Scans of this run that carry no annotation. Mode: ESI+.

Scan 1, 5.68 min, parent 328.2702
w (up to 5%) | 326.3705, 214.1414
m (5 to 20%) | 159.0673, 172.0787, 184.0730, 185.0867, 186.0934, 173.0835
vs (over 50%) | 328.2661, 326.2494

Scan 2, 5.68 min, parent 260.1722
m (5 to 20%) | 172.0787, 162.0670, 245.1762, 147.0723, 233.1165, 214.1335, 123.1155
s (20 to 50%) | 244.1690, 188.0696
vs (over 50%) | 175.0645

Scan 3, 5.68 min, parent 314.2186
s (20 to 50%) | 189.0762, 117.0809, 286.2213, 184.1134
vs (over 50%) | 188.0752, 146.0610, 175.0656, 186.0536, 312.1935, 201.0911

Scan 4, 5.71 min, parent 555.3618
m (5 to 20%) | 187.0558, 239.1634, 410.2980, 182.9649, 358.1887, 313.1035
s (20 to 50%) | 385.2166
vs (over 50%) | 409.2966, 211.1309, 357.1893

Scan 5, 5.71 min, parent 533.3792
m (5 to 20%) | 135.1194, 107.0842, 97.0651, 111.1151, 164.1557
s (20 to 50%) | 199.1715, 171.1397
vs (over 50%) | 181.1601, 153.1276, 163.1491

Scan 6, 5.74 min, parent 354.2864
m (5 to 20%) | 173.0835, 308.2957, 294.1803
s (20 to 50%) | 159.0671, 215.1046, 146.0620, 186.0926, 228.1284
vs (over 50%) | 172.0755, 352.2729

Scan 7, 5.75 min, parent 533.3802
m (5 to 20%) | 135.1183, 107.0890, 97.0692, 154.1320, 182.1615
s (20 to 50%) | 199.1677, 171.1384
vs (over 50%) | 181.1603, 153.1278, 163.1486

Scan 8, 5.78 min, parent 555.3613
m (5 to 20%) | 358.1870, 212.1327, 187.0621, 313.0985
s (20 to 50%) | 410.2948, 239.1632
vs (over 50%) | 409.2910, 357.1869, 385.2207, 211.1326

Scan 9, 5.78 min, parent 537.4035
s (20 to 50%) | 163.1501, 182.1643, 154.1303, 164.1514, 497.2738, 283.2741
vs (over 50%) | 181.1605, 153.1294, 171.1363, 340.3136

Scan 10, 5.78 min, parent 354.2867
w (up to 5%) | 102.0902, 303.2688
m (5 to 20%) | 159.0666, 173.0792, 186.0961, 352.2718, 184.0787, 185.0833
s (20 to 50%) | 172.0750
vs (over 50%) | 354.2831

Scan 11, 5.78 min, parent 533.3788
m (5 to 20%) | 83.0837, 111.1153, 121.1011, 182.1609
s (20 to 50%) | 135.1163
vs (over 50%) | 181.1599, 153.1273, 163.1477, 199.1680, 171.1356

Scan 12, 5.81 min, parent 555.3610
m (5 to 20%) | 410.2976, 239.1580, 187.0567, 169.0462, 358.1902, 286.1778
s (20 to 50%) | 385.2205
vs (over 50%) | 409.2937, 211.1326, 357.1865

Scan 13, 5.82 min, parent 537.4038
s (20 to 50%) | 171.1385, 182.1613, 163.1503, 164.1512, 199.1691, 200.1761, 165.1530
vs (over 50%) | 153.1262, 181.1592, 136.1216

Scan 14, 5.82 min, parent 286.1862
m (5 to 20%) | 174.0608, 187.0667, 159.0685, 146.0615, 135.0612, 149.0504, 202.0882
s (20 to 50%) | 188.0704
vs (over 50%) | 186.0557, 175.0622

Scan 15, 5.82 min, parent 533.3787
m (5 to 20%) | 182.1623, 200.1697, 164.1516, 107.0874
s (20 to 50%) | 171.1380, 199.1707, 135.1188
vs (over 50%) | 181.1587, 153.1275, 163.1479

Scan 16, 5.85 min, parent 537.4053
s (20 to 50%) | 163.1451, 164.1534, 172.1481, 181.1585, 122.1061, 182.1584, 154.1306, 137.1283
vs (over 50%) | 497.2844, 153.1271

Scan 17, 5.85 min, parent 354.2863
m (5 to 20%) | 214.1195, 352.2745, 185.0831, 239.1989, 200.1092, 159.0688, 213.0991
s (20 to 50%) | 186.0903, 256.1696
vs (over 50%) | 172.0767

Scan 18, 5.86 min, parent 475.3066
m (5 to 20%) | 308.1207, 364.1763, 419.2254, 132.0925, 350.7969, 306.8867, 285.2189
s (20 to 50%) | 363.1712
vs (over 50%) | 307.1113, 251.0468

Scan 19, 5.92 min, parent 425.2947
s (20 to 50%) | 170.1942, 281.1754, 252.0447, 288.2089, 423.3223, 300.9864, 84.0811
vs (over 50%) | 289.0053, 307.0170, 109.1040

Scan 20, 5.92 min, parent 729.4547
s (20 to 50%) | 531.2748, 686.4420, 687.4592, 385.2086, 578.7554, 504.2369
vs (over 50%) | 685.4337, 583.3661, 437.3241, 315.1103

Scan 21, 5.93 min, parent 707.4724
m (5 to 20%) | 191.1780
s (20 to 50%) | 153.1270, 200.1691, 239.0937, 97.0659, 201.0803, 171.1416
vs (over 50%) | 181.1579, 163.1486, 199.1674

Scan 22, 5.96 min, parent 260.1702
s (20 to 50%) | 174.0576, 172.0749, 147.0696, 245.1706
vs (over 50%) | 176.0563, 175.0645, 146.0620, 188.0755, 186.0598, 258.1479

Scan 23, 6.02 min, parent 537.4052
s (20 to 50%) | 134.0926, 123.1225, 145.0162, 243.0846, 307.1215, 371.2139
vs (over 50%) | 340.3263, 163.0285, 369.2100, 244.1237

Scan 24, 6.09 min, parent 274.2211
s (20 to 50%) | 272.2008, 188.0699, 259.1958, 245.1819, 202.0893, 172.0706, 244.1727, 173.0838, 215.1143
vs (over 50%) | 258.1900

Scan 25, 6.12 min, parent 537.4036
vs (over 50%) | 369.2202, 340.3207, 217.0914, 123.1157, 341.2064, 492.0321, 345.1265, 300.3019, 283.2855, 115.1032

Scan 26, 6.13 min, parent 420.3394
m (5 to 20%) | 289.0180, 307.0159, 329.8695, 227.1798, 172.1415, 291.0190, 146.0623, 276.0055, 186.0562
vs (over 50%) | 171.1418

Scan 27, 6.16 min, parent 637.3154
m (5 to 20%) | 525.1832, 394.0796, 147.1144, 607.6768, 400.1766, 148.1108
s (20 to 50%) | 337.0239, 582.2473, 393.0840
vs (over 50%) | 581.2471

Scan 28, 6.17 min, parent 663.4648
m (5 to 20%) | 383.1407, 384.1468, 143.0170, 363.1658, 497.2686
s (20 to 50%) | 439.1968, 496.2599
vs (over 50%) | 495.2650, 551.3253, 607.3931

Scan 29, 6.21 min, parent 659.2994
m (5 to 20%) | 495.2664, 528.7164, 551.3378, 439.2178, 272.2586, 552.3322, 235.9866, 344.1911, 260.1951
vs (over 50%) | 659.2910

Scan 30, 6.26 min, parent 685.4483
vs (over 50%) | 553.3254, 313.2057, 617.3930, 496.2959, 538.3989, 552.3351

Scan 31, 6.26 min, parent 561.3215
m (5 to 20%) | 153.1401, 199.1722, 143.1113, 503.1970, 523.4383
s (20 to 50%) | 181.1609, 434.1691, 447.1640
vs (over 50%) | 433.1524, 163.1459

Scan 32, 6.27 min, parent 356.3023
s (20 to 50%) | 353.3087
vs (over 50%) | 172.0786, 159.0692, 206.1962, 184.0700, 283.1561, 211.1034, 354.2679

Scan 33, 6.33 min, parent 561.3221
m (5 to 20%) | 491.2269, 163.1473, 447.1678, 448.1771, 461.1857, 419.1643, 383.2068
s (20 to 50%) | 434.1573, 181.1570
vs (over 50%) | 433.1568

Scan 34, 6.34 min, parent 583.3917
m (5 to 20%) | 366.3666, 439.3292, 412.2124, 581.3495
s (20 to 50%) | 267.1917, 169.0402, 357.1844
vs (over 50%) | 385.2204, 239.1624, 437.3204

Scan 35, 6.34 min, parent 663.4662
m (5 to 20%) | 143.0164
s (20 to 50%) | 383.1375, 496.2668, 439.2088, 552.3314, 607.3884, 608.3879, 440.2086
vs (over 50%) | 495.2605, 551.3285

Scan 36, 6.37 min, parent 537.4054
s (20 to 50%) | 181.0443, 208.0674, 254.7231, 265.2467, 253.2501, 283.2631, 401.2982, 175.0680
vs (over 50%) | 369.2010, 496.3057

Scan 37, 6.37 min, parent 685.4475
vs (over 50%) | 609.3888, 327.2343, 415.2460, 288.1978, 405.8311, 147.1191, 181.0213, 144.0735, 427.3607

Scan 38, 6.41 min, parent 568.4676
m (5 to 20%) | 295.0661, 394.3673, 312.3035, 568.4599, 177.1709, 137.1432
s (20 to 50%) | 369.3529, 311.2927
vs (over 50%) | 368.3525, 294.0661

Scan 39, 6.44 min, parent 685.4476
s (20 to 50%) | 343.1628, 386.1849, 411.2554, 202.1070, 497.2477, 553.2954
vs (over 50%) | 168.0142, 496.2959, 339.3008, 627.9221

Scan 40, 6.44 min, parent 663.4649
m (5 to 20%) | 314.2896, 663.4587
s (20 to 50%) | 383.1414, 607.3973, 440.2138, 552.3328, 496.2794
vs (over 50%) | 495.2639, 551.3267, 439.2014

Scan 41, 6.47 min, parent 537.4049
m (5 to 20%) | 505.1966, 286.1783, 323.3491, 369.2022, 370.2079, 497.2989, 498.3005, 187.1442, 112.9591
vs (over 50%) | 496.2975

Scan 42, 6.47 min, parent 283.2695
m (5 to 20%) | 227.1022, 175.0626, 184.0788, 120.0552, 91.0521, 79.0564, 176.0815, 266.1302
s (20 to 50%) | 186.0511
vs (over 50%) | 226.0960

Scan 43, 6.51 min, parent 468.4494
m (5 to 20%) | 316.1108, 452.4373, 312.2960, 354.3150, 373.9691
s (20 to 50%) | 311.2975, 369.3515
vs (over 50%) | 368.3479, 468.4452, 328.3192

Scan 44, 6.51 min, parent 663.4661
m (5 to 20%) | 496.2663, 384.1432, 551.6461
s (20 to 50%) | 383.1412, 552.3254, 327.0712, 607.3958
vs (over 50%) | 551.3289, 495.2677, 439.2007

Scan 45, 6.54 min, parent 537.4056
s (20 to 50%) | 281.3027, 499.3806, 199.1362, 194.1665, 271.1229, 208.1681, 363.1761, 520.4515
vs (over 50%) | 369.2085, 278.1791

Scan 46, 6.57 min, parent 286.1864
m (5 to 20%) | 284.2952, 188.0705, 176.0688, 189.0761, 174.0492, 187.0547, 147.0667
vs (over 50%) | 286.1826, 186.0573, 175.0637

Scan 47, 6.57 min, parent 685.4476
s (20 to 50%) | 244.1636, 463.2676
vs (over 50%) | 537.3839, 283.2527, 260.1641, 345.0547, 683.4188, 355.9736, 538.4039, 571.2051

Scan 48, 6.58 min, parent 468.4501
m (5 to 20%) | 412.3712, 85.0658, 425.3212, 370.3589, 314.1089, 356.1059
s (20 to 50%) | 369.3512, 312.2978
vs (over 50%) | 368.3499, 311.2929

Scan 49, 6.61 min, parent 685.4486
s (20 to 50%) | 219.1713, 333.1879
vs (over 50%) | 426.8340, 95.0917, 302.1374, 326.2550, 426.3337, 291.1922, 311.2796, 427.7695

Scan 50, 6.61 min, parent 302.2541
s (20 to 50%) | 249.1386, 289.1943, 159.0730, 147.0651, 200.0822, 243.1287
vs (over 50%) | 286.2251, 287.2189, 300.2284, 160.0714

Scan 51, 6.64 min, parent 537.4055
s (20 to 50%) | 294.1362, 415.3239
vs (over 50%) | 199.0017, 270.1901, 336.7341, 535.3778, 191.0090, 534.4764, 344.2615, 369.2086

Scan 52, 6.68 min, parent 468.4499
m (5 to 20%) | 312.2993, 81.0693, 103.0906, 295.0221, 443.2786, 173.1167
s (20 to 50%) | 328.3204, 369.3536
vs (over 50%) | 368.3553, 311.2945

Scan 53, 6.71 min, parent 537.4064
s (20 to 50%) | 385.3584, 480.3096, 89.0680
vs (over 50%) | 369.2100, 236.7604, 178.1598, 258.1629, 272.9949

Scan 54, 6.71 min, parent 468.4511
m (5 to 20%) | 312.2947, 447.4491, 328.3326, 329.3246, 94.0627, 427.2787
s (20 to 50%) | 369.3569, 172.1200
vs (over 50%) | 368.3508, 311.2949

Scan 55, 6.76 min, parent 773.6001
m (5 to 20%) | 260.1698, 220.1823, 498.3288, 305.1922, 358.3829, 298.2172, 395.2818, 361.1273, 393.3200
vs (over 50%) | 219.1752

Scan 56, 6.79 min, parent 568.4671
m (5 to 20%) | 311.2961, 369.3634, 394.3690, 312.3028, 313.3066, 123.1152, 211.9837, 405.1761
s (20 to 50%) | 363.2724
vs (over 50%) | 368.3499

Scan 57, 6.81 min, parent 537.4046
s (20 to 50%) | 390.2782, 534.3530
vs (over 50%) | 369.2078

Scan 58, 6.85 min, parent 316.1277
m (5 to 20%) | 262.0529, 197.0893, 123.0751, 261.0540, 300.2361, 232.0518, 301.2317, 300.0940
s (20 to 50%) | 314.2128
vs (over 50%) | 260.0593

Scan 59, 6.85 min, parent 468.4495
m (5 to 20%) | 370.3458, 345.8836, 452.3159, 95.0854, 427.3606, 89.0680
s (20 to 50%) | 369.3554, 328.3206
vs (over 50%) | 368.3516, 311.2971

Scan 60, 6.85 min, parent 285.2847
m (5 to 20%) | 257.1192, 187.0654, 258.1833, 147.0572, 159.0648
s (20 to 50%) | 188.0683, 175.0620, 146.0561, 174.0574
vs (over 50%) | 186.0534

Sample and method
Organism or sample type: Pseudomonas aeruginosa
Instrument: microTOF LC
Study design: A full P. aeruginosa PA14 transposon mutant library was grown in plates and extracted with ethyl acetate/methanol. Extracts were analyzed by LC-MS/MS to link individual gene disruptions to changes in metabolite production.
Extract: ethyl acetate/methanol
Genotype: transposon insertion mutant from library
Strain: PA14
Data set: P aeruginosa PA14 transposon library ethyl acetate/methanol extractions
